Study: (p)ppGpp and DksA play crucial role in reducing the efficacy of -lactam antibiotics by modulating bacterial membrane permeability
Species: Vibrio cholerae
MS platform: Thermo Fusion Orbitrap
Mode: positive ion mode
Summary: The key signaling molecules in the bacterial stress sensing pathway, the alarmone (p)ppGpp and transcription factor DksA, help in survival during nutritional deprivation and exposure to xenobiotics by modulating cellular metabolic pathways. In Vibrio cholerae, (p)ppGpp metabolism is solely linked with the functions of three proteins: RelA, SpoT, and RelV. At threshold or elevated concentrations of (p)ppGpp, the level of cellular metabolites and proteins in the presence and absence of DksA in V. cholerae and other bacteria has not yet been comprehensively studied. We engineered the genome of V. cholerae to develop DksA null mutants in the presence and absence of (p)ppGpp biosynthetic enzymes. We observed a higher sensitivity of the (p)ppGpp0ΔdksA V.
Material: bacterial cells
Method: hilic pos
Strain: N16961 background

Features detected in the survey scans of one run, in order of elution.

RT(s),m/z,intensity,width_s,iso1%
505,236.8315,8.3e3,99,-
505,360.7094,8.2e3,92,-
505,282.2792,6.5e3,101,-
505,530.6793,6.0e3,112,-
505,372.3191,5.5e3,51,-
505,402.7018,5.4e3,43,-
506,74.0966,6.3e4,89,-
506,260.1969,1.4e4,7,-
506,554.7057,5.9e3,44,-
508,286.7844,1.5e4,277,-
508,286.7767,1.4e4,115,-
508,145.1336,1.1e4,27,-
508,306.2640,7.3e3,39,-
508,129.1387,5.4e3,59,-
510,207.0506,1.3e4,12,-
510,354.9158,1.2e4,9,-
510,115.0867,1.1e4,76,-
510,356.9131,9.8e3,12,-
512,130.0863,8.6e4,12,8
512,102.0915,6.1e4,20,-
512,84.0809,4.3e4,21,-
512,280.9833,1.9e4,14,-
512,99.0918,1.6e4,18,-
512,296.9572,1.5e4,11,-
512,265.0093,9.7e3,9,-
512,223.0246,9.0e3,11,-
512,338.9419,7.6e3,9,-
512,370.8898,5.8e3,11,-
512,226.1591,5.7e3,16,-
512,85.0649,5.4e3,14,-
513,174.8960,3.7e4,245,-
513,128.0707,2.0e4,16,-
513,100.0758,1.5e4,55,-
513,189.1598,9.4e3,14,-
513,298.9546,8.4e3,9,-
515,191.1390,2.1e4,12,-
515,235.0568,8.8e3,14,-
515,323.2987,7.1e3,160,-
515,199.1917,6.8e3,176,-
515,174.0874,6.8e3,12,-
515,128.1071,5.7e3,48,-
517,127.0979,7.0e4,14,-
517,89.1075,2.8e4,131,-
517,112.0870,2.7e4,16,-
517,213.0748,2.6e4,14,-
517,70.0653,2.4e4,16,-
517,129.1136,1.4e4,11,-
517,146.0925,1.2e4,12,-
517,145.1085,1.1e4,12,-
517,251.0307,8.9e3,9,-
517,128.0819,7.0e3,23,-
517,176.1160,6.7e3,7,-
517,101.0710,6.2e3,30,-
517,274.2459,6.0e3,181,-
517,174.1125,5.6e3,53,-
519,195.1228,9.1e3,43,-
519,252.8628,5.7e3,160,-
519,232.1656,5.5e3,9,-
521,99.0554,6.0e3,53,-
521,418.6758,5.9e3,101,-
522,265.2074,6.8e3,34,-
522,108.0809,6.5e3,53,-
522,355.0115,5.8e3,64,-
524,302.7456,9.1e3,193,-
524,141.1135,5.5e3,105,-
528,310.7639,1.9e4,493,-
529,344.7431,1.1e4,149,-
529,322.7611,5.8e3,37,-
529,138.9195,5.7e3,30,-
531,374.7439,8.1e3,385,-
531,251.9811,7.2e3,222,-
531,684.2030,5.9e3,119,-
531,138.0550,5.6e3,23,-
533,176.8941,7.2e3,144,-
533,336.7879,6.5e3,32,-
533,460.6264,5.9e3,44,-
533,394.3469,5.9e3,243,-
533,456.6315,5.7e3,50,-
537,165.0509,3.0e4,698,17
537,214.8500,1.2e4,161,-
537,124.0244,7.6e3,78,-
537,127.0867,7.1e3,44,-
537,570.6796,7.1e3,280,-
538,212.8518,4.5e4,259,-
540,380.6725,7.9e3,76,-
540,406.7436,7.2e3,229,-
542,263.2493,9.3e3,115,-
542,122.0965,5.5e3,23,-
542,358.7120,5.5e3,34,-
544,213.2074,7.5e3,326,-
545,74.0966,5.8e4,348,-
545,195.1228,1.0e4,18,-
545,466.1405,5.8e3,51,-
547,222.1125,8.3e3,364,-
547,388.3422,6.0e3,99,-
549,283.2130,2.0e4,12,-
549,289.2374,9.4e3,108,-
549,372.3191,6.4e3,113,-
551,297.2286,3.9e4,12,-
551,484.6529,7.2e3,366,-
553,394.2895,1.0e4,154,-
553,300.8117,5.8e3,34,-
554,83.0605,1.7e4,273,-
554,101.0962,9.3e3,309,-
554,98.0602,6.5e3,90,-
554,508.6791,6.1e3,119,-
554,380.6726,5.5e3,20,-
556,300.7534,1.8e4,479,-
556,362.7145,1.0e4,252,-
558,398.6440,7.1e3,195,-
558,226.1591,5.7e3,27,-
558,430.7049,5.4e3,18,-
560,454.6052,5.9e3,94,-
560,166.0520,5.8e3,16,-
560,221.1536,5.8e3,43,-
560,434.6419,5.7e3,21,-
560,145.0972,5.5e3,71,-
561,434.7467,8.1e3,64,-
561,408.7411,7.4e3,311,-
561,378.6752,7.0e3,105,-
561,314.8449,5.6e3,76,-
563,364.7330,1.0e4,225,-
563,537.1659,7.8e3,193,-
565,520.6294,6.4e3,167,-
568,268.8314,1.2e4,644,-
568,137.1074,5.6e3,92,-
570,289.1412,5.9e3,161,-
570,168.1231,5.5e3,71,-
570,197.1536,5.5e3,32,-
572,546.6533,7.3e3,353,-
574,372.7461,1.0e4,248,-
574,334.7903,9.4e3,170,-
574,572.6771,7.0e3,300,-
576,195.1229,1.2e4,34,-
576,137.0459,1.0e4,243,-
576,456.6315,7.7e3,27,-
576,378.6809,7.3e3,277,-
576,153.0911,6.5e3,90,-
577,348.7849,5.5e3,50,-
583,115.0885,7.1e3,172,-
583,544.6559,7.0e3,195,-
583,516.5878,6.1e3,28,-
583,133.1336,5.9e3,12,-
583,611.1849,5.5e3,58,-
584,351.3299,6.4e3,11,-
584,207.1744,5.5e3,37,-
584,141.0053,5.4e3,14,-
586,473.2648,6.7e3,92,-
590,562.6272,5.6e3,101,-
592,534.7026,6.2e3,16,-
592,180.8716,6.1e3,167,-
592,388.7201,6.0e3,96,-
593,195.1227,9.6e3,18,-
593,200.1726,5.6e3,28,-
597,558.5855,5.7e3,66,-
599,312.7616,8.4e3,133,-
599,482.6554,6.7e3,142,-
599,466.6816,5.5e3,23,-
599,568.6352,5.4e3,27,-
600,250.8653,1.3e4,284,-
600,610.6332,5.5e3,162,-
602,122.0813,7.5e4,124,-
602,468.6788,5.9e3,57,-
604,288.7819,8.7e3,192,-
604,95.0605,5.8e3,48,-
604,355.0115,5.5e3,48,-
606,510.6767,6.8e3,238,-
606,532.5616,5.5e3,64,-
607,374.6860,8.6e3,167,-
607,380.6725,6.7e3,80,-
607,300.8117,5.4e3,44,-
609,246.7897,6.9e3,598,-
611,199.2057,1.1e4,465,-
611,227.2230,5.8e3,12,-
613,386.6939,1.1e4,209,-
613,126.0550,5.9e3,25,-
613,207.1591,5.6e3,94,-
615,203.2230,7.3e4,220,-
615,420.6730,8.9e3,50,-
615,378.6751,6.8e3,131,-
618,410.7203,9.9e3,135,-
620,350.7642,1.2e4,476,-
620,360.7170,9.6e3,181,-
620,418.6757,6.2e3,39,-
620,542.6114,5.8e3,51,-
622,195.1227,1.2e4,23,-
622,176.0932,9.2e3,224,-
622,276.8316,8.8e3,170,-
622,110.0601,6.5e3,169,-
622,322.7612,6.1e3,94,-
622,611.1846,6.1e3,12,-
625,382.6989,1.5e4,305,-
625,175.1329,1.5e4,295,-
625,352.7618,8.1e3,101,-
629,139.1482,1.3e4,698,-
629,118.0686,5.4e3,91,-
631,89.0599,1.4e4,721,-
631,402.6680,8.6e3,346,-
631,294.2915,5.9e3,19,-
632,98.0602,5.8e3,48,-
634,232.8418,1.5e4,540,-
634,252.8055,1.1e4,444,-
634,195.1228,1.1e4,19,-
634,366.7307,9.0e3,162,-
634,270.8849,5.8e3,30,-
634,536.6034,5.7e3,37,-
638,534.5587,5.7e3,53,-
645,127.0867,5.6e3,21,-
645,544.5119,5.5e3,32,-
646,388.3423,6.9e3,133,-
646,252.9188,6.5e3,7,-
648,188.1281,7.1e3,30,-
648,138.9195,6.2e3,124,-
650,195.1229,1.2e4,36,-
655,227.2006,7.0e3,91,-
655,596.7033,6.2e3,76,-
657,306.7744,1.4e4,469,-
659,178.8734,5.8e4,786,-
659,308.7720,9.4e3,463,-
659,436.6472,7.9e3,229,-
659,388.7201,6.8e3,304,-
659,460.6264,6.5e3,115,-
661,209.1537,5.6e3,34,-
663,323.2987,7.2e3,75,-
664,474.6030,5.6e3,137,-
666,123.0918,8.9e3,185,-
666,392.6518,6.0e3,196,-
666,472.5765,5.4e3,57,-
670,384.6963,1.9e4,362,-
670,207.1744,5.4e3,57,-
670,442.6551,5.4e3,18,-
671,309.2273,8.6e3,62,-
673,263.2494,1.0e4,131,-
673,309.2466,7.2e3,525,-
677,456.6318,5.5e3,9,-
682,336.7879,5.8e3,66,-
682,588.6512,5.7e3,57,-
684,234.9172,6.3e3,94,-
684,450.7206,6.1e3,114,-
687,562.6272,7.2e3,188,-
687,380.6725,5.4e3,50,-
689,250.8079,2.2e4,769,-
689,195.1228,1.2e4,12,-
691,188.1281,6.3e3,27,-
691,268.1041,6.2e3,128,-
691,174.1125,5.7e3,89,-
693,508.6791,6.6e3,144,-
693,167.0485,5.8e3,94,-
695,84.0445,5.7e3,52,-
698,108.0809,6.8e3,213,-
700,472.5765,7.5e3,99,-
700,376.7879,6.8e3,217,-
700,532.5618,5.8e3,14,-
703,390.6600,5.8e3,183,-
705,118.0945,8.1e3,206,-
705,169.1224,6.4e3,16,-
705,111.0805,5.8e3,20,-
705,500.6270,5.7e3,78,-
707,450.6160,7.3e3,53,-
707,372.3191,6.2e3,66,-
707,99.0554,5.5e3,66,-
709,355.0115,6.8e3,279,-
711,195.1229,1.1e4,25,-
711,287.7799,6.2e3,199,-
712,482.6555,5.8e3,34,-
714,454.6051,5.5e3,67,-
716,122.0813,7.3e4,124,-
716,328.7356,6.8e3,479,-
716,315.2122,6.6e3,30,-
718,179.1278,5.9e3,14,-
718,239.1490,5.5e3,64,-
719,122.0601,6.1e3,87,-
719,312.7616,6.1e3,149,-
723,136.1050,1.2e4,751,-
725,181.0285,6.1e4,582,-
725,457.2716,6.3e3,179,-
728,611.1847,5.9e3,98,-
730,299.2581,5.7e3,60,-
730,452.7183,5.7e3,23,-
734,558.5855,6.5e3,51,-
737,450.7206,5.8e3,236,-
737,194.1539,5.7e3,18,-
739,420.6730,5.7e3,41,-
739,544.6559,5.7e3,238,-
741,104.0788,6.6e3,128,-
742,306.2639,6.7e3,105,-
742,127.0867,6.2e3,124,-
744,199.1917,7.2e3,337,-
744,584.6092,6.0e3,259,-
744,332.1623,5.6e3,37,-
746,173.1172,5.5e3,30,-
748,376.2596,8.3e3,71,-
750,195.1228,1.2e4,28,-
750,444.4049,7.2e3,545,-
750,191.1279,5.8e3,9,-
750,151.1118,5.5e3,68,-
751,408.7229,1.0e4,18,-
751,442.6549,5.8e3,121,-
751,115.0885,5.5e3,69,-
755,323.2987,5.9e3,53,-
755,213.1486,5.6e3,18,-
757,380.7070,6.9e3,442,-
758,234.9172,5.7e3,27,-
758,167.0485,5.4e3,34,-
760,277.2653,2.3e4,762,-
760,195.1227,1.1e4,7,-
762,324.7114,6.6e3,428,-
762,284.8054,5.5e3,187,-
764,145.0972,6.1e3,21,-
765,185.1173,6.2e3,87,-
767,392.6577,9.3e3,53,-
767,454.6051,5.8e3,23,-
767,143.0816,5.4e3,64,-
769,314.7876,1.2e4,407,-
771,195.1227,9.3e3,16,-
771,276.2534,8.4e3,16,-
771,408.6261,7.0e3,318,-
773,142.0863,6.0e3,100,-
773,153.0911,5.8e3,185,-
773,171.1016,5.4e3,130,-
774,168.1231,6.3e3,176,-
776,474.6032,6.6e3,25,-
776,120.9663,5.8e3,128,-
776,86.0966,5.4e3,14,-
778,450.6160,5.7e3,36,-
781,588.6513,6.1e3,30,-
783,398.6440,5.9e3,75,-
785,388.3422,6.9e3,117,-
787,378.6751,7.3e3,130,-
787,110.0601,6.2e3,107,-
789,213.8473,6.5e3,327,-
790,376.7880,6.4e3,163,-
792,87.0442,6.1e3,279,-
792,115.0503,5.4e3,25,-
796,104.0788,5.4e3,137,-
796,95.0605,5.4e3,66,-
798,203.0810,3.5e4,7,-
798,84.0445,5.7e3,46,-
799,183.0615,1.2e4,467,-
799,570.6797,6.2e3,16,-
801,127.0867,6.1e3,57,-
801,315.2122,6.0e3,98,-
803,139.0503,1.2e4,760,-
803,544.5118,5.9e3,14,-
805,488.5506,6.4e3,34,-
807,274.2459,5.6e3,50,-
808,195.1228,1.1e4,18,-
808,146.0812,1.1e4,469,-
808,434.7467,6.3e3,107,-
810,143.0816,6.2e3,115,-
812,270.8849,7.5e3,499,-
814,332.1623,6.3e3,59,-
814,306.7399,5.7e3,89,-
815,588.6513,5.4e3,57,-
817,200.1839,6.0e3,73,-
817,86.0966,5.7e3,98,-
821,215.1255,5.8e3,57,-
822,290.2771,7.3e3,391,-
824,286.8027,5.6e3,57,-
828,196.9524,1.7e4,517,-
828,138.0550,5.5e3,87,-
830,146.1652,2.1e4,714,-
831,298.2207,6.0e3,71,-
833,264.2533,1.9e4,705,-
833,195.1227,1.1e4,7,-
833,263.2493,9.3e3,34,-
833,424.6968,8.6e3,117,-
835,108.0809,6.4e3,291,-
837,472.5765,5.4e3,64,-
838,188.1281,7.3e3,224,-
840,269.2112,1.0e4,494,-
840,72.0445,5.8e3,80,-
840,508.6791,5.5e3,50,-
842,388.3422,7.2e3,50,-
842,286.8027,5.4e3,27,-
842,217.2163,5.4e3,44,-
846,173.1173,6.0e3,57,-
846,414.6181,5.4e3,272,-
847,287.7799,5.6e3,12,-
849,217.1071,2.3e4,671,-
849,239.1490,6.0e3,80,-
853,406.7436,6.5e3,142,-
853,398.6439,5.7e3,135,-
853,312.7615,5.4e3,18,-
853,306.7400,5.4e3,55,-
856,376.2596,7.4e3,50,-
858,99.1170,8.8e3,783,-
858,219.1744,5.7e3,174,-
861,248.2302,6.1e3,23,-
861,234.9172,6.0e3,44,-
861,429.0889,5.4e3,32,-
863,167.0485,5.5e3,131,-
865,287.7799,5.9e3,53,-
865,253.1799,5.7e3,89,-
869,276.2533,1.0e4,20,-
870,203.2230,6.8e4,162,-
870,372.3191,7.3e3,105,-
870,145.0972,6.6e3,100,-
872,289.1412,7.2e3,302,-
874,199.0390,1.6e4,492,-
